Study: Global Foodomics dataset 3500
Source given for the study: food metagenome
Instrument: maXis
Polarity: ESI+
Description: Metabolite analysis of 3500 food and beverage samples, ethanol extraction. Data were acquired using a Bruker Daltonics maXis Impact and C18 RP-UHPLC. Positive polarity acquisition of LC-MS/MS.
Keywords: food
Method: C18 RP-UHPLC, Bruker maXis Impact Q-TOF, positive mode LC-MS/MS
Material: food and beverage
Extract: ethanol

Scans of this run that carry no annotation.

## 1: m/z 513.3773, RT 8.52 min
    119.0888 : 0.10
    122.1003 : 0.05
    189.1680 : 0.23
    215.1839 : 0.20
    228.1064 : 0.07
    293.1909 : 0.66
    294.1947 : 0.13
    336.2748 : 0.07
    357.2238 : 0.06
    368.3004 : 0.08
    371.2400 : 0.21
    372.2428 : 0.05
    385.2539 : 0.05
    479.3327 : 0.05
    495.3665 : 1.00
    496.3696 : 0.37
    497.3723 : 0.05
    511.3132 : 0.06

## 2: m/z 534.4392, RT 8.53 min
    159.0453 : 0.02
    190.0891 : 0.03
    316.1711 : 0.04
    317.1783 : 0.06
    331.1694 : 0.02
    350.2899 : 0.03
    369.2750 : 0.02
    382.2822 : 0.04
    394.2805 : 0.04
    396.2965 : 0.10
    397.3001 : 0.04
    420.3711 : 0.02
    422.2741 : 0.13
    423.2784 : 0.03
    436.2888 : 0.02
    450.3448 : 0.02
    532.4243 : 0.03
    534.4393 : 1.00

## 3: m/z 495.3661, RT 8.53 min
    119.0888 : 0.23
    133.1044 : 0.13
    137.0624 : 0.42
    189.1677 : 0.52
    215.1846 : 0.75
    216.1876 : 0.18
    228.1068 : 0.26
    233.1944 : 0.19
    256.1392 : 0.41
    272.1342 : 0.22
    277.1587 : 0.20
    293.1913 : 0.22
    308.2418 : 0.16
    371.2393 : 0.26
    402.2866 : 0.28
    479.3354 : 0.71
    480.3382 : 0.13
    495.3651 : 1.00

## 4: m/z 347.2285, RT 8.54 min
    85.1046 : 0.04
    95.0886 : 0.07
    117.0364 : 0.11
    137.0628 : 0.17
    143.0523 : 0.10
    145.0316 : 0.54
    146.0352 : 0.04
    149.0631 : 0.10
    155.1469 : 0.07
    171.0477 : 0.03
    175.0790 : 0.05
    177.0583 : 1.00
    178.0618 : 0.08
    197.1579 : 0.11
    203.0743 : 0.08
    297.1903 : 0.06
    329.2176 : 0.10
    347.2280 : 0.27

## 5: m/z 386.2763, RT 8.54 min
    95.0891 : 0.12
    119.0887 : 0.35
    121.1049 : 0.13
    133.1042 : 0.23
    138.0578 : 0.25
    145.1050 : 0.12
    147.1203 : 0.15
    149.0999 : 0.23
    159.1202 : 0.19
    166.0897 : 1.00
    189.1677 : 0.60
    192.1054 : 0.37
    215.1839 : 0.39
    230.1230 : 0.13
    233.1949 : 0.19
    368.2657 : 0.77
    369.2676 : 0.22
    386.2752 : 0.13

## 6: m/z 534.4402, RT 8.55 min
    137.0635 : 0.03
    159.0453 : 0.02
    316.1711 : 0.04
    317.1783 : 0.08
    350.2928 : 0.02
    369.2706 : 0.02
    382.2810 : 0.03
    394.2805 : 0.06
    395.2835 : 0.01
    396.2968 : 0.11
    397.3033 : 0.02
    420.3680 : 0.02
    422.3118 : 0.07
    423.3167 : 0.02
    450.3427 : 0.03
    515.3339 : 0.02
    532.4225 : 0.04
    534.4392 : 1.00

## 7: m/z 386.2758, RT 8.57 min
    119.0887 : 0.21
    133.1042 : 0.06
    138.0580 : 0.26
    145.1046 : 0.04
    147.1201 : 0.04
    149.1358 : 0.04
    159.1206 : 0.06
    161.1351 : 0.04
    166.0898 : 1.00
    167.0936 : 0.09
    180.1059 : 0.07
    189.1677 : 0.34
    190.1718 : 0.04
    215.1836 : 0.15
    233.1945 : 0.03
    244.1378 : 0.04
    368.2655 : 0.12
    369.2678 : 0.03

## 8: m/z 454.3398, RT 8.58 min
    137.0630 : 0.12
    138.0654 : 0.01
    162.0977 : 0.01
    190.1271 : 0.01
    218.1595 : 0.02
    228.1070 : 0.01
    229.1124 : 0.01
    246.1898 : 0.01
    260.2051 : 0.01
    274.2209 : 0.02
    318.2850 : 0.15
    319.2884 : 0.04
    330.2851 : 0.02
    356.2646 : 0.01
    408.2554 : 0.01
    436.3282 : 0.03
    437.3333 : 0.01
    454.3397 : 1.00

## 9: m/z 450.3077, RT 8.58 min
    109.1042 : 0.03
    131.0530 : 0.03
    137.0630 : 0.18
    163.0782 : 0.04
    182.1013 : 0.05
    189.1688 : 0.06
    191.1838 : 0.04
    228.1063 : 1.00
    229.1103 : 0.17
    242.1231 : 0.12
    294.1548 : 0.04
    318.2840 : 0.16
    402.2870 : 0.30
    403.2920 : 0.09
    420.2984 : 0.08
    432.2985 : 0.05
    448.2922 : 0.13
    450.3087 : 0.06

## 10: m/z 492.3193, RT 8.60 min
    119.0887 : 0.51
    133.1044 : 0.10
    145.1041 : 0.06
    147.1203 : 0.06
    151.0788 : 0.09
    159.1204 : 0.11
    161.1362 : 0.06
    189.1680 : 0.76
    190.1715 : 0.14
    191.1824 : 0.05
    193.0896 : 0.06
    215.1837 : 0.33
    216.1877 : 0.06
    233.1953 : 0.08
    272.1333 : 1.00
    273.1366 : 0.19
    474.3083 : 0.11
    492.3209 : 0.06

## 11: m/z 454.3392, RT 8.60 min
    137.0627 : 0.18
    177.0585 : 0.05
    202.0876 : 0.03
    218.1573 : 0.03
    228.1075 : 0.04
    229.1078 : 0.06
    274.2213 : 0.03
    318.2841 : 0.20
    319.2873 : 0.03
    330.2857 : 0.03
    355.1981 : 0.02
    408.2574 : 0.15
    409.2614 : 0.05
    422.2745 : 0.05
    451.2945 : 0.06
    452.2917 : 0.04
    452.3265 : 0.04
    454.3349 : 1.00

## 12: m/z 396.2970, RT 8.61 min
    133.1038 : 0.07
    145.1038 : 0.12
    159.1206 : 0.16
    173.1349 : 0.07
    180.1035 : 0.15
    189.1677 : 0.06
    194.1220 : 0.14
    215.1843 : 0.62
    216.1887 : 0.09
    220.1392 : 0.12
    258.1547 : 0.11
    260.1696 : 0.07
    272.1707 : 0.29
    273.1736 : 0.07
    286.1867 : 0.12
    354.2848 : 0.10
    368.2994 : 0.11
    396.2968 : 1.00
